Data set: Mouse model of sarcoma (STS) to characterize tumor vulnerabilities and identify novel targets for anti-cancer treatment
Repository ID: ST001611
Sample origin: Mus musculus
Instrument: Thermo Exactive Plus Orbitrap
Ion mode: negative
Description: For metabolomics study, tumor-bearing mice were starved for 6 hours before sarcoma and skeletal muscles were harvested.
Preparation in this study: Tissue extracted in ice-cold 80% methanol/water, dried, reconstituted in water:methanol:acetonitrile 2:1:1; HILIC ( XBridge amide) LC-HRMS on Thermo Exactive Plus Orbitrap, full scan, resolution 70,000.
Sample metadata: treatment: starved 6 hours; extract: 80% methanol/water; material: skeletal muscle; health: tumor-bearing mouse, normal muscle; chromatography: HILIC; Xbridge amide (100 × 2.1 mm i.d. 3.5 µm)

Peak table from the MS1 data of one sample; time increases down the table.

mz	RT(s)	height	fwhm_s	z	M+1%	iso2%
326.000	561	3.9e4	12	-	-	-
387.005	562	2.1e5	12	-	-	-
141.028	562	1.6e5	12	-	-	-
413.004	562	1.5e5	12	-	-	-
141.073	562	1.1e5	9	-	-	-
155.033	562	1.0e5	15	-	-	-
868.930	562	1.0e5	9	-	-	-
586.975	562	9.8e4	6	-	-	-
495.007	562	9.4e4	7	-	-	-
305.009	562	8.1e4	7	-	-	-
223.011	562	7.7e4	11	-	-	-
258.047	562	7.0e4	17	-	-	-
729.947	562	6.9e4	9	-	-	-
140.995	562	6.0e4	15	-	-	-
606.970	562	5.8e4	6	-	-	-
504.996	562	5.0e4	5	-	-	-
422.994	562	4.8e4	9	-	-	-
557.953	562	4.6e4	8	-	-	-
902.932	562	4.3e4	6	-	-	-
141.039	562	4.1e4	17	-	-	-
212.065	562	3.7e4	13	-	-	-
362.972	562	3.4e4	12	-	-	-
598.956	564	3.3e5	12	-	-	-
183.005	564	1.5e5	17	-	-	-
248.997	564	1.4e5	13	-	-	-
143.023	564	7.8e4	8	-	-	-
201.021	564	5.6e4	33	-	-	-
529.037	564	4.5e4	7	-	-	-
666.944	564	4.4e4	7	-	-	-
185.043	564	4.3e4	12	-	-	-
113.993	564	3.4e4	14	-	-	-
365.965	564	3.1e4	7	-	-	-
140.988	564	2.2e4	9	-	-	-
119.017	565	2.6e5	8	-	-	-
516.952	565	2.4e5	15	1	18	-
182.013	565	1.9e5	17	-	-	-
141.036	565	1.5e5	11	-	-	-
140.963	565	1.1e5	13	-	-	-
171.028	565	8.2e4	13	-	-	-
166.994	565	7.9e4	18	-	-	-
141.001	565	7.2e4	17	-	-	-
494.994	565	5.9e4	11	-	-	-
143.991	565	5.4e4	11	-	-	-
568.979	565	3.3e4	5	-	-	-
332.004	565	3.1e4	7	-	-	-
452.975	566	1.1e5	13	-	-	-
225.099	566	9.7e4	33	-	-	-
354.962	566	7.8e4	13	-	-	-
421.002	566	7.0e4	17	-	-	-
436.965	566	6.3e4	13	-	-	-
405.025	566	5.8e4	15	-	-	-
410.965	566	5.1e4	14	-	-	-
508.942	566	3.6e4	13	-	-	-
140.982	566	3.5e4	6	-	-	-
638.892	566	3.2e4	7	-	-	-
227.005	566	3.0e4	6	-	-	-
366.034	566	2.9e4	10	-	-	-
320.914	566	2.2e4	11	-	-	-
314.969	567	1.8e5	15	-	-	-
164.978	567	1.1e5	19	-	-	-
328.964	567	5.9e4	14	-	-	-
490.915	567	5.6e4	8	-	-	-
338.931	567	4.0e4	7	-	-	-
420.933	567	3.4e4	7	-	-	-
306.990	567	2.8e4	13	-	-	-
283.961	567	2.4e4	13	-	-	-
498.902	567	2.3e4	5	-	-	-
435.952	567	2.2e4	8	-	-	-
534.942	567	2.2e4	10	-	-	-
299.007	568	2.6e5	21	1	11	-
232.966	568	2.3e5	18	-	-	-
272.958	568	8.0e4	12	-	-	-
323.021	568	7.9e4	19	-	-	-
304.940	568	6.8e4	13	-	-	-
280.969	568	6.0e4	12	-	-	-
376.907	568	5.2e4	9	-	-	-
486.974	568	4.0e4	12	-	-	-
458.910	568	3.6e4	7	-	-	-
404.971	568	3.4e4	12	-	-	-
394.934	568	3.0e4	6	-	-	-
294.961	568	2.8e4	11	-	-	-
222.998	568	2.6e4	6	-	-	-
246.995	568	2.6e4	5	-	-	-
101.002	568	2.5e4	9	-	-	-
325.018	568	2.4e4	10	-	-	-
112.986	568	2.2e4	9	-	-	-
416.900	568	2.2e4	9	-	-	-
344.936	568	2.1e4	9	-	-	-
127.015	568	1.7e4	8	-	-	-
452.939	568	1.7e4	6	-	-	-
283.029	570	2.5e5	23	-	-	-
200.955	570	2.5e5	21	-	-	-
112.052	570	1.8e5	70	-	-	-
368.920	570	1.5e5	10	-	-	-
310.935	570	1.4e5	11	-	-	-
338.999	570	1.2e5	19	-	-	-
240.947	570	8.2e4	10	-	-	-
196.994	570	7.3e4	5	-	-	-
408.912	570	6.0e4	10	-	-	-
190.955	570	5.9e4	11	-	-	-
